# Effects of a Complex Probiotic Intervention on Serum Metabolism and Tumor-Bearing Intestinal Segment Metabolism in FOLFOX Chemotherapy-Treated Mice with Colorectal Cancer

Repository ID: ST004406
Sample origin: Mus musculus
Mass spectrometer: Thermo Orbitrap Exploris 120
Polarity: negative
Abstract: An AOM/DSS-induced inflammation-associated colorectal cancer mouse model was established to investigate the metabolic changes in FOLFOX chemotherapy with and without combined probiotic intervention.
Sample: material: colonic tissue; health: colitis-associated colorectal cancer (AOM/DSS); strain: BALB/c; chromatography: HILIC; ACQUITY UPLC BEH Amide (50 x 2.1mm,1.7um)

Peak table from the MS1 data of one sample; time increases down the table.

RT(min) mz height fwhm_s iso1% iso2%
0.22 549.284 1.2e6 2 - -
0.22 566.254 1.1e6 2 - -
0.22 271.983 1.1e6 2 - -
0.22 421.224 1.1e6 2 - -
0.22 337.204 1.0e6 2 - -
0.22 547.305 9.8e5 2 - -
0.22 230.996 9.6e5 2 - -
0.22 333.006 9.5e5 3 - -
0.22 351.016 6.2e5 3 - -
0.22 563.279 6.2e5 2 - -
0.22 245.011 3.9e5 6 - -
0.22 549.251 2.9e5 3 - -
0.23 349.001 7.9e5 3 - -
0.23 245.048 7.6e5 4 - -
0.23 397.224 6.7e5 4 - -
0.23 307.157 6.0e5 3 - -
0.24 323.167 1.0e6 2 - -
0.24 396.144 9.8e5 3 - -
0.24 410.160 7.9e5 3 - -
0.24 283.109 7.6e5 4 - -
0.24 426.134 5.8e5 3 - -
0.24 250.144 3.5e5 3 - -
0.24 335.022 1.7e5 3 - -
0.26 149.009 1.2e6 2 - -
0.26 521.292 6.6e5 4 - -
0.26 246.991 2.3e5 5 - -
0.27 241.055 1.1e6 3 - -
0.27 225.024 1.1e6 3 - -
0.27 261.006 9.6e5 4 - -
0.27 196.010 8.5e5 3 - -
0.27 395.115 7.3e5 3 - -
0.27 381.100 6.1e5 3 - -
0.27 236.095 6.1e5 3 - -
0.27 373.043 5.8e5 3 - -
0.28 82.954 1.2e6 4 - -
0.28 279.028 8.0e5 3 - -
0.28 84.951 5.1e5 4 - -
0.28 427.140 3.4e5 3 - -
0.29 203.019 9.3e5 3 - -
0.30 155.071 1.2e6 3 - -
0.31 221.154 1.2e6 5 - -
0.31 297.278 1.1e6 5 - -
0.31 137.986 9.7e5 4 - -
0.31 319.263 8.7e5 4 - -
0.31 230.023 7.9e5 7 - -
0.31 120.979 7.7e5 7 - -
0.32 379.224 1.1e6 7 - -
0.32 291.231 8.7e5 4 - -
0.32 142.025 5.6e5 6 - -
0.32 194.056 4.8e5 8 - -
0.33 387.213 1.1e6 4 - -
0.33 162.939 1.1e6 7 - -
0.33 365.266 8.5e5 3 - -
0.33 283.056 7.3e5 5 - -
0.34 401.234 9.8e5 3 - -
0.34 459.258 6.1e5 4 - -
0.34 625.455 5.0e5 3 - -
0.36 623.441 1.2e6 4 - -
0.36 518.273 1.1e6 5 - -
0.36 647.440 1.1e6 3 - -
0.36 133.991 7.0e5 4 - -
0.36 441.265 4.8e5 3 - -
0.36 381.239 3.6e5 6 - -
0.36 155.960 3.4e5 5 - -
0.37 621.425 9.4e5 4 - -
0.37 111.947 9.0e5 14 - -
0.37 423.219 7.7e5 5 - -
0.37 279.205 7.4e5 4 - -
0.37 137.010 6.2e5 6 - -
0.37 405.186 5.2e5 3 - -
0.37 575.441 5.1e5 3 - -
0.37 380.183 4.8e5 3 - -
0.37 252.204 4.4e5 3 - -
0.37 218.045 3.7e5 3 - -
0.37 341.248 3.4e5 3 - -
0.38 442.294 1.1e6 5 - -
0.38 249.185 1.0e6 5 - -
0.38 416.279 9.7e5 4 - -
0.38 197.154 9.0e5 5 - -
0.38 349.203 8.2e5 5 - -
0.38 176.071 6.7e5 5 - -
0.38 377.209 6.4e5 7 - -
0.38 597.426 5.4e5 4 - -
0.38 213.185 5.3e5 3 - -
0.38 239.201 5.2e5 4 - -
0.38 340.210 5.1e5 5 - -
0.38 88.040 4.7e5 45 - -
0.38 488.281 4.6e5 3 - -
0.38 382.198 3.5e5 4 - -
0.38 472.245 2.6e5 7 - -
0.38 119.016 2.5e5 13 - -
0.39 148.040 1.1e6 12 - -
0.39 474.260 1.0e6 21 33 -
0.39 353.208 9.3e5 6 - -
0.39 401.289 6.5e5 4 - -
0.39 95.952 6.4e5 5 - -
0.39 223.169 5.9e5 5 - -
0.39 665.303 4.7e5 3 - -
0.39 520.244 4.0e5 9 - -
0.39 490.242 4.0e5 4 - -
